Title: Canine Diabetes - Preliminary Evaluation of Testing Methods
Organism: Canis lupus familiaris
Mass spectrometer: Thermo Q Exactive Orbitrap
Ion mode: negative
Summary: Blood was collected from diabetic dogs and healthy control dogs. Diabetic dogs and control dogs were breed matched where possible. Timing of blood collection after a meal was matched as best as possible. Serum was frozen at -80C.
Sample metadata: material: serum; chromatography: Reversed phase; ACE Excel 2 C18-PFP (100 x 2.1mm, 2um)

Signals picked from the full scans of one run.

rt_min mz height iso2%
10.46 93.0074 1.2e5 -
10.46 98.0244 8.5e4 -
10.47 449.2756 6.3e5 5
10.47 257.1393 1.3e5 -
10.47 439.2468 2.1e5 34
10.48 88.9877 5.1e5 -
10.48 88.0036 1.3e5 -
10.48 205.0617 2.7e5 -
10.49 275.0900 3.3e5 -
10.50 151.0400 6.2e5 -
10.51 98.0244 7.5e4 -
10.52 329.2332 9.2e4 -
10.52 301.0719 9.0e4 -
10.52 353.2331 1.9e5 -
10.53 287.1398 1.1e5 -
10.54 661.3590 7.6e4 9
10.55 181.0870 4.6e5 -
10.55 310.1635 1.7e5 -
10.55 173.1182 1.3e5 -
10.56 254.9790 1.4e5 10
10.56 168.0302 6.3e5 -
10.57 349.1089 9.5e4 -
10.58 98.0245 8.4e4 -
10.60 439.2468 2.1e5 33
10.60 236.1291 7.8e4 -
10.61 237.0226 1.5e5 -
10.61 265.1080 8.0e4 -
10.62 227.1289 1.0e5 -
10.64 169.0870 1.3e5 -
10.66 236.1292 8.4e4 -
10.68 341.1425 4.8e5 4
10.68 257.1123 2.2e5 -
10.68 227.0826 1.2e5 -
10.68 322.0808 1.5e5 -
10.68 183.0926 1.2e5 -
10.70 293.1394 5.6e5 -
10.70 115.0400 1.8e5 -
10.73 227.1288 2.5e5 -
10.74 369.1553 1.5e5 -
10.74 88.0036 1.1e5 -
10.75 146.9660 1.1e5 -
10.76 253.0175 1.3e5 -
10.76 225.1495 1.2e5 -
10.76 133.0520 9.0e4 -
10.77 437.2156 1.2e5 -
10.77 659.3434 9.0e4 14
10.78 371.1529 1.2e5 -
10.82 556.3253 1.5e5 8
10.82 498.2895 1.1e5 10
10.85 169.0870 8.8e4 -
10.86 149.0469 7.3e4 -
10.87 265.0174 1.2e5 -
10.87 265.1079 4.6e5 -
10.87 361.1010 9.6e4 -
10.87 434.1015 7.2e4 -
10.88 108.0202 1.1e5 -
10.88 333.1450 8.6e4 -
10.88 175.0623 8.4e4 -
10.88 461.2869 4.5e5 2
10.88 276.1449 4.1e5 -
10.88 229.1444 2.3e5 -
10.88 266.1160 1.9e5 -
10.88 428.0849 1.4e5 -
10.88 376.0695 1.4e5 41
10.88 360.0976 5.9e5 -
10.88 366.1142 5.4e5 2
10.88 290.0951 2.2e5 -
10.88 157.0639 2.0e5 -
10.88 84.0811 1.5e5 -
10.88 551.2555 1.1e5 -
10.88 356.0126 9.0e4 -
10.88 303.1347 8.8e4 -
10.88 328.1158 8.7e4 -
10.88 545.2389 8.5e4 -
10.88 314.1839 8.1e4 -
10.89 315.1174 3.6e5 -
10.89 326.1275 1.9e5 -
10.90 383.1347 1.3e5 -
10.91 187.1339 1.7e5 -
10.92 263.0018 1.1e5 -
10.92 369.1553 2.6e5 -
10.93 119.9470 1.4e5 -
10.93 165.0556 7.4e4 -
10.93 309.1707 9.6e4 -
10.93 293.0125 3.2e5 -
10.93 351.0760 2.4e5 -
10.93 229.1443 2.2e5 -
10.93 357.0930 1.8e5 -
10.93 251.0383 1.2e5 -
10.93 325.0821 9.8e4 32
10.93 385.1326 9.8e4 -
10.94 303.1002 1.1e5 33
10.95 166.0873 4.8e5 -
10.95 459.1914 7.1e4 -
10.95 397.2206 3.8e5 -
10.95 365.2098 2.0e5 34
10.95 265.1079 1.3e5 -
10.95 546.2965 7.8e4 36
10.96 624.3127 9.5e4 -
10.96 241.1445 1.5e5 -
